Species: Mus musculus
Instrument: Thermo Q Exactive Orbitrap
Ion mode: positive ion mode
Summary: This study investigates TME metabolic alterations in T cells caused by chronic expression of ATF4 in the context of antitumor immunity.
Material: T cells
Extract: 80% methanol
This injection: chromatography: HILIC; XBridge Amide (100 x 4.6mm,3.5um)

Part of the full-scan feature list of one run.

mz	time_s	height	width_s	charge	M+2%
428.356	185	6.2e5	10	1	-
393.244	185	6.2e5	10	-	-
380.337	185	5.5e5	5	-	-
438.378	185	5.0e5	7	-	-
407.301	185	4.5e5	10	-	-
376.234	185	4.1e5	8	-	-
415.281	185	4.0e5	5	-	-
291.192	185	3.2e5	8	-	-
554.439	185	3.1e5	7	-	-
413.255	185	3.1e5	7	-	-
738.527	185	2.6e5	8	-	-
393.229	185	2.1e5	7	-	-
235.133	185	2.0e5	8	-	-
98.571	185	2.0e5	8	-	-
465.306	185	1.7e5	7	-	-
352.247	185	1.7e5	10	-	-
612.555	185	1.6e5	10	-	-
356.279	185	1.4e5	8	-	-
298.274	185	1.3e5	8	-	-
195.101	185	1.1e5	10	-	-
520.508	186	2.9e5	13	-	-
308.279	186	2.9e5	8	-	-
565.566	186	2.9e5	15	-	-
568.456	186	2.4e5	5	-	-
794.588	186	2.1e5	10	-	-
566.550	186	2.0e5	12	-	-
787.487	186	1.3e5	8	-	-
584.524	186	1.2e5	12	-	-
360.238	186	1.1e5	22	-	-
248.165	186	1.1e5	12	-	-
261.123	186	9.7e4	32	-	-
67.029	186	9.0e4	109	-	-
540.426	188	8.4e5	7	-	-
437.193	188	6.7e5	7	-	-
635.365	188	4.7e5	7	-	-
526.862	188	2.7e5	7	-	-
526.431	188	2.4e5	7	-	-
258.170	188	2.4e5	8	-	-
230.175	188	2.2e5	8	-	-
324.289	188	2.1e5	10	-	-
